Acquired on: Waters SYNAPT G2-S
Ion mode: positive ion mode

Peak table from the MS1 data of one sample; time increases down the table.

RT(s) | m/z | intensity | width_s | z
293 | 230.886 | 3.1e2 | 4 | -
293 | 139.985 | 1.4e2 | 3 | -
293 | 138.958 | 1.1e2 | 8 | -
293 | 144.976 | 1.9e2 | 6 | -
294 | 172.128 | 1.8e2 | 7 | -
294 | 116.969 | 3.6e2 | 12 | -
294 | 181.929 | 2.4e2 | 2 | -
294 | 192.134 | 1.5e2 | 4 | -
294 | 78.978 | 1.3e2 | 5 | -
295 | 137.958 | 3.9e2 | 4 | -
295 | 100.925 | 1.8e2 | 2 | -
295 | 130.959 | 1.6e2 | 27 | -
295 | 101.943 | 1.0e2 | 4 | -
295 | 133.058 | 1.4e2 | 13 | -
295 | 222.121 | 1.4e2 | 8 | -
295 | 158.958 | 9.7e1 | 6 | -
296 | 171.144 | 4.9e2 | 6 | -
296 | 246.859 | 2.6e2 | 11 | -
296 | 166.954 | 2.2e2 | 10 | -
296 | 209.923 | 1.9e2 | 5 | -
296 | 138.965 | 1.9e2 | 9 | -
296 | 97.954 | 1.5e2 | 4 | -
296 | 140.989 | 1.1e2 | 5 | -
296 | 140.960 | 2.9e2 | 4 | -
296 | 181.927 | 2.5e2 | 4 | -
296 | 293.109 | 2.2e2 | 7 | -
296 | 90.970 | 1.8e2 | 8 | -
296 | 208.940 | 1.4e2 | 5 | -
297 | 149.016 | 3.9e2 | 19 | -
297 | 230.886 | 3.1e2 | 6 | -
297 | 98.978 | 2.5e2 | 4 | -
297 | 204.112 | 2.0e2 | 9 | -
297 | 270.913 | 1.3e2 | 4 | -
297 | 383.263 | 1.3e2 | 10 | -
297 | 189.018 | 9.9e1 | 5 | -
298 | 413.269 | 2.8e2 | 8 | -
298 | 195.116 | 3.2e2 | 6 | -
298 | 190.931 | 2.6e2 | 14 | -
298 | 157.997 | 2.4e2 | 5 | -
298 | 163.033 | 2.1e2 | 7 | -
298 | 99.961 | 2.0e2 | 14 | -
298 | 140.066 | 1.5e2 | 5 | -
298 | 170.090 | 1.5e2 | 4 | -
298 | 102.948 | 1.5e2 | 3 | -
299 | 184.988 | 2.2e2 | 10 | -
299 | 142.960 | 2.0e2 | 10 | -
299 | 135.074 | 2.0e2 | 12 | -
299 | 93.967 | 1.4e2 | 11 | -
299 | 100.925 | 8.5e1 | 6 | -
300 | 136.915 | 2.7e2 | 10 | -
300 | 281.100 | 1.9e2 | 8 | -
300 | 218.924 | 1.3e2 | 6 | -
300 | 143.952 | 1.2e2 | 4 | -
300 | 261.129 | 3.4e2 | 9 | -
300 | 126.965 | 3.3e2 | 24 | -
300 | 105.026 | 2.9e2 | 10 | -
300 | 98.089 | 1.4e2 | 7 | -
303 | 92.959 | 3.4e2 | 6 | -
303 | 284.239 | 2.6e2 | 7 | -
303 | 141.976 | 2.6e2 | 7 | -
303 | 193.926 | 2.3e2 | 8 | -
303 | 114.958 | 1.8e2 | 6 | -
303 | 184.879 | 1.7e2 | 7 | -
303 | 133.080 | 1.4e2 | 5 | -
303 | 250.118 | 8.5e1 | 8 | -
304 | 111.962 | 2.7e2 | 12 | -
304 | 192.140 | 2.6e2 | 8 | -
304 | 161.092 | 2.3e2 | 7 | -
304 | 70.935 | 1.5e2 | 6 | -
304 | 167.911 | 7.9e1 | 7 | -
304 | 230.887 | 4.0e2 | 3 | -
304 | 218.105 | 3.6e2 | 11 | -
304 | 195.118 | 3.6e2 | 14 | -
304 | 192.935 | 1.7e2 | 8 | -
304 | 177.122 | 1.7e2 | 5 | -
304 | 135.038 | 1.2e2 | 8 | -
305 | 161.006 | 2.3e2 | 9 | -
305 | 170.091 | 1.8e2 | 7 | -
305 | 207.982 | 1.4e2 | 22 | -
305 | 247.890 | 1.3e2 | 3 | -
305 | 166.954 | 1.2e2 | 5 | -
305 | 158.957 | 1.2e2 | 5 | -
305 | 182.958 | 3.4e2 | 10 | -
305 | 209.924 | 3.0e2 | 8 | -
305 | 187.090 | 1.3e2 | 8 | -
306 | 138.983 | 2.3e2 | 3 | -
306 | 91.047 | 1.1e2 | 4 | -
306 | 144.975 | 8.9e1 | 5 | -
306 | 192.154 | 4.6e2 | 27 | -
306 | 130.059 | 2.5e2 | 5 | -
306 | 158.082 | 1.9e2 | 7 | -
307 | 170.972 | 4.0e2 | 3 | -
307 | 429.247 | 2.7e2 | 6 | -
307 | 233.075 | 2.3e2 | 7 | -
307 | 125.101 | 1.9e2 | 9 | -
307 | 130.001 | 1.8e2 | 9 | -
307 | 279.863 | 1.8e2 | 4 | -
307 | 136.925 | 1.8e2 | 16 | -
307 | 90.969 | 1.4e2 | 4 | -
307 | 126.982 | 1.2e2 | 6 | -
307 | 191.912 | 1.1e2 | 5 | -
307 | 139.983 | 4.5e2 | 4 | -
307 | 192.945 | 3.2e2 | 3 | -
307 | 141.930 | 1.7e2 | 3 | -
307 | 158.091 | 1.6e2 | 7 | -
308 | 112.949 | 4.0e2 | 10 | -
308 | 134.936 | 2.4e2 | 5 | -
308 | 145.029 | 1.7e2 | 7 | -
308 | 110.002 | 1.2e2 | 11 | -
308 | 171.143 | 4.5e2 | 11 | -
308 | 116.969 | 4.0e2 | 3 | -
308 | 199.176 | 2.1e2 | 8 | -
308 | 199.145 | 2.1e2 | 7 | -
308 | 187.122 | 1.8e2 | 8 | -
308 | 122.053 | 1.6e2 | 8 | -
309 | 222.956 | 2.1e2 | 8 | -
309 | 110.066 | 1.8e2 | 7 | -
309 | 195.997 | 1.5e2 | 7 | -
309 | 140.955 | 1.3e2 | 10 | -
309 | 219.169 | 1.1e2 | 5 | -
310 | 302.197 | 3.7e2 | 2 | -
310 | 114.964 | 3.2e2 | 6 | -
310 | 229.138 | 2.3e2 | 5 | -
310 | 128.978 | 1.1e2 | 4 | -
310 | 140.960 | 2.7e2 | 9 | -
310 | 241.882 | 1.4e2 | 8 | -
311 | 485.373 | 4.4e2 | 4 | -
311 | 149.017 | 3.6e2 | 4 | -
311 | 173.043 | 3.1e2 | 3 | -
311 | 140.996 | 2.2e2 | 10 | -
311 | 189.017 | 1.3e2 | 6 | -
312 | 99.962 | 2.1e2 | 11 | -
312 | 163.032 | 1.8e2 | 5 | -
312 | 192.936 | 1.6e2 | 8 | -
313 | 114.960 | 2.9e2 | 5 | -
313 | 179.060 | 2.6e2 | 3 | -
313 | 184.881 | 2.2e2 | 8 | -
313 | 184.988 | 1.6e2 | 5 | -
313 | 157.996 | 1.1e2 | 4 | -
313 | 100.925 | 1.1e2 | 4 | -
313 | 177.124 | 2.5e2 | 4 | -
313 | 223.905 | 2.1e2 | 7 | -
313 | 143.953 | 1.8e2 | 4 | -
313 | 134.936 | 1.2e2 | 7 | -
314 | 208.940 | 2.2e2 | 5 | -
314 | 138.966 | 1.6e2 | 8 | -
314 | 135.073 | 1.3e2 | 5 | -
316 | 173.072 | 4.4e2 | 12 | -
316 | 347.818 | 1.8e2 | 4 | -
316 | 105.026 | 3.1e2 | 7 | -
316 | 172.970 | 2.1e2 | 6 | -
316 | 192.941 | 2.0e2 | 6 | -
316 | 179.101 | 1.1e2 | 12 | -
317 | 200.141 | 4.6e2 | 12 | -
317 | 167.913 | 1.2e2 | 10 | -
317 | 191.936 | 3.4e2 | 8 | -
317 | 413.275 | 2.3e2 | 11 | -
317 | 163.105 | 1.4e2 | 3 | -
317 | 186.998 | 1.0e2 | 8 | -
317 | 124.080 | 9.0e1 | 9 | -
318 | 209.978 | 2.5e2 | 10 | -
318 | 130.058 | 1.8e2 | 14 | -
318 | 183.111 | 1.7e2 | 6 | -
318 | 98.979 | 1.5e2 | 5 | -
318 | 317.049 | 1.0e2 | 17 | -
318 | 220.056 | 2.4e2 | 8 | -
318 | 170.091 | 2.2e2 | 7 | -
318 | 246.862 | 9.5e1 | 5 | -
319 | 195.906 | 2.9e2 | 3 | -
319 | 130.960 | 2.9e2 | 8 | -
319 | 181.929 | 1.8e2 | 15 | -
319 | 156.955 | 1.4e2 | 7 | -
319 | 118.079 | 2.4e2 | 4 | -
319 | 309.937 | 1.1e2 | 4 | -
319 | 303.005 | 9.8e1 | 3 | -
319 | 93.968 | 8.8e1 | 5 | -
320 | 142.957 | 2.4e2 | 8 | -
320 | 126.982 | 2.1e2 | 6 | -
320 | 158.955 | 1.3e2 | 4 | -
320 | 133.921 | 1.2e2 | 3 | -
320 | 187.088 | 2.6e2 | 5 | -
321 | 140.062 | 2.1e2 | 5 | -
321 | 171.028 | 2.0e2 | 4 | -
321 | 138.957 | 1.5e2 | 13 | -
321 | 233.070 | 1.3e2 | 5 | -
321 | 124.952 | 2.0e2 | 4 | -
321 | 213.117 | 1.5e2 | 4 | -
321 | 97.984 | 1.3e2 | 9 | -
321 | 121.964 | 8.3e1 | 5 | -
322 | 268.908 | 2.9e2 | 26 | -
322 | 384.270 | 1.8e2 | 11 | -
323 | 214.916 | 2.9e2 | 4 | -
323 | 144.976 | 2.6e2 | 4 | -
323 | 189.016 | 1.5e2 | 6 | -
323 | 125.053 | 1.1e2 | 5 | -
323 | 233.077 | 9.5e1 | 3 | -
323 | 144.076 | 3.0e2 | 7 | -
323 | 125.100 | 2.8e2 | 4 | -
323 | 136.105 | 2.4e2 | 3 | -
323 | 140.960 | 2.2e2 | 10 | -
